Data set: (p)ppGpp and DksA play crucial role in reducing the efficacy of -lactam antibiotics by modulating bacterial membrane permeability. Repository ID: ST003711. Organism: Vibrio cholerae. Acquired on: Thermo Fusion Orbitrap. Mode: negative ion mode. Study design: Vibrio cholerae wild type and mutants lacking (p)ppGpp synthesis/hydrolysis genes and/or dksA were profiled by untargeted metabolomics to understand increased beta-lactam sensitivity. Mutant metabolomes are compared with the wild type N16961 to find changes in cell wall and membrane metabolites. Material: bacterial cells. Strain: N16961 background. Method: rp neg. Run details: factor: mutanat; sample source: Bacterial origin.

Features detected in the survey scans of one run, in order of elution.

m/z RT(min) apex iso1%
128.9594 2.74 2.3e4 -
342.9974 2.74 2.2e4 -
389.0030 2.74 1.8e4 -
278.0182 2.74 1.8e4 -
148.9701 2.74 1.4e4 -
90.9926 2.74 1.3e4 -
370.9978 2.74 1.0e4 -
360.0990 2.74 9.5e3 -
456.9904 2.74 9.3e3 -
324.9923 2.74 9.2e3 -
410.9849 2.74 9.0e3 -
292.0001 2.74 8.8e3 -
264.9811 2.74 8.4e3 -
506.9727 2.74 7.4e3 -
317.0210 2.74 7.2e3 -
130.0872 2.74 6.5e3 -
438.9854 2.74 6.3e3 -
280.0137 2.74 5.7e3 -
160.8926 2.74 5.0e3 -
437.9429 2.74 4.8e3 -
182.8966 2.74 4.4e3 -
328.0455 2.74 4.0e3 -
162.9334 2.74 3.5e3 -
245.1144 2.77 8.3e3 -
90.7733 2.77 6.1e3 -
103.0035 2.77 5.8e3 -
257.9549 2.77 5.0e3 -
163.9135 2.77 3.3e3 -
184.9857 2.77 2.6e3 -
90.9525 2.77 2.5e3 -
223.9629 2.80 6.3e3 -
193.0353 2.80 4.6e3 -
231.1351 2.80 4.4e3 -
365.8891 2.80 4.2e3 -
307.8959 2.80 4.1e3 -
183.9131 2.80 3.7e3 -
244.8846 2.80 3.7e3 -
617.2241 2.80 3.2e3 -
164.0352 2.80 3.1e3 -
135.0309 2.80 2.9e3 -
240.9289 2.80 2.5e3 -
142.9960 2.82 1.0e4 -
165.8943 2.82 4.2e3 -
188.9419 2.82 3.8e3 -
195.8552 2.82 3.6e3 -
118.9321 2.82 3.2e3 -
232.8588 2.85 7.0e3 -
297.0859 2.85 6.8e3 -
207.9761 2.85 5.8e3 -
369.8440 2.85 4.0e3 -
426.0225 2.85 3.9e3 -
296.9477 2.85 3.8e3 -
313.9379 2.85 3.5e3 -
188.8613 2.85 3.4e3 -
250.9211 2.85 3.3e3 -
174.0230 2.88 1.6e4 -
232.9319 2.88 1.3e4 -
187.8736 2.88 1.2e4 -
242.0106 2.88 1.2e4 -
226.9093 2.88 1.1e4 -
259.0009 2.88 6.2e3 -
239.0675 2.88 4.8e3 -
391.8880 2.88 4.2e3 -
165.9291 2.88 3.9e3 -
304.8696 2.88 3.1e3 -
321.0495 2.91 2.7e4 -
146.9612 2.91 1.2e4 -
224.8270 2.91 7.6e3 -
224.9089 2.91 5.4e3 -
433.8370 2.91 4.8e3 -
266.8510 2.91 4.4e3 -
153.8999 2.91 4.1e3 -
174.8870 2.91 3.1e3 -
325.8624 2.94 1.2e4 -
241.8992 2.94 1.2e4 -
205.0354 2.94 9.8e3 -
279.0601 2.94 8.5e3 -
325.0655 2.94 6.7e3 -
162.9824 2.94 6.4e3 -
232.9149 2.94 5.1e3 -
350.0762 2.94 5.1e3 -
90.9928 2.97 1.5e4 -
201.0381 2.97 1.2e4 -
136.8629 2.97 7.5e3 -
363.8930 2.97 5.3e3 -
274.8590 2.97 3.4e3 -
121.9044 2.97 3.0e3 -
135.0307 2.97 2.9e3 -
245.8950 3.00 2.3e4 -
261.8926 3.00 1.7e4 -
215.8869 3.00 1.3e4 -
281.9502 3.00 8.7e3 -
220.1469 3.00 8.1e3 -
328.9039 3.00 7.3e3 -
311.8751 3.00 5.3e3 -
225.0018 3.00 5.0e3 -
136.8944 3.00 4.3e3 -
420.8690 3.00 4.1e3 -
118.9924 3.00 3.9e3 -
158.8466 3.00 3.7e3 -
291.8837 3.00 3.7e3 -
160.8438 3.00 3.7e3 -
377.8439 3.00 3.3e3 -
223.9022 3.00 3.0e3 -
246.9266 3.00 3.0e3 -
437.8487 3.00 3.0e3 -
324.8462 3.00 2.7e3 -
191.9462 3.03 3.0e4 -
103.0399 3.03 1.4e4 -
252.9968 3.03 1.3e4 -
251.8637 3.03 1.1e4 -
253.8608 3.03 1.1e4 -
197.8898 3.03 1.1e4 -
235.9446 3.03 9.6e3 -
217.8839 3.03 8.7e3 -
263.8895 3.03 8.3e3 -
271.9216 3.03 7.7e3 -
225.9158 3.03 6.9e3 -
155.8655 3.03 4.9e3 -
375.8438 3.03 4.9e3 -
313.8720 3.03 4.9e3 -
284.8383 3.03 4.7e3 -
655.1090 3.03 4.7e3 -
255.9220 3.03 4.7e3 -
233.9470 3.03 4.5e3 -
376.0666 3.03 4.1e3 -
248.8872 3.03 3.8e3 -
94.9948 3.03 3.6e3 -
314.8520 3.03 3.2e3 -
189.8615 3.03 3.0e3 -
91.0543 3.03 2.9e3 -
192.9288 3.06 2.9e4 -
633.1271 3.06 1.7e4 36
209.9491 3.06 1.7e4 -
162.0420 3.06 9.9e3 -
210.9497 3.06 9.9e3 -
388.8914 3.06 7.2e3 -
214.8926 3.06 4.9e3 -
118.9326 3.06 3.7e3 -
125.0242 3.06 3.4e3 -
316.8747 3.06 2.9e3 -
246.0621 3.09 6.5e3 -
243.9562 3.09 5.3e3 -
263.9556 3.09 5.1e3 -
511.7922 3.09 4.2e3 -
156.8947 3.09 3.9e3 -
446.9059 3.09 3.7e3 -
181.0716 3.09 2.5e3 -
82.9717 3.12 3.5e4 -
188.9331 3.12 7.0e3 -
123.0086 3.12 7.0e3 -
148.9496 3.12 6.1e3 -
369.8611 3.12 3.7e3 -
244.9856 3.12 3.6e3 -
112.0232 3.12 3.0e3 -
199.8050 3.15 2.4e4 -
216.8771 3.15 1.2e4 -
91.2349 3.15 6.2e3 -
244.8846 3.15 4.2e3 -
387.1147 3.15 3.9e3 -
395.8649 3.15 3.1e3 -
296.9477 3.15 3.1e3 -
337.0445 3.18 2.4e4 -
218.0671 3.18 1.9e4 -
91.0142 3.18 1.7e4 -
719.2497 3.18 1.0e4 -
234.8558 3.18 6.6e3 -
218.0493 3.18 6.3e3 -
670.1650 3.18 5.1e3 -
217.8501 3.18 4.9e3 -
617.2252 3.18 4.2e3 -
387.8758 3.18 4.0e3 -
437.8317 3.18 3.8e3 -
159.9862 3.18 3.7e3 -
154.9281 3.18 3.6e3 -
124.8944 3.18 2.8e3 -
311.1000 3.21 2.1e4 -
90.9953 3.21 1.1e4 -
167.8366 3.21 8.1e3 -
186.9295 3.21 7.5e3 -
344.0404 3.21 6.1e3 -
203.8444 3.21 4.9e3 -
343.8674 3.21 4.9e3 -
126.8808 3.21 4.2e3 -
173.1182 3.21 4.0e3 -
194.8556 3.21 3.8e3 -
196.9217 3.21 2.8e3 -
322.8869 3.21 2.7e3 -
209.8338 3.24 2.3e4 -
90.9927 3.24 1.7e4 -
163.8468 3.24 1.0e4 -
213.1246 3.24 8.4e3 -
439.8887 3.24 8.0e3 -
488.8288 3.24 6.4e3 -
172.8678 3.24 5.6e3 -
228.9634 3.24 3.8e3 -
469.9130 3.24 3.4e3 -
135.0306 3.24 3.1e3 -
123.0198 3.24 3.0e3 -
443.8311 3.24 2.9e3 -
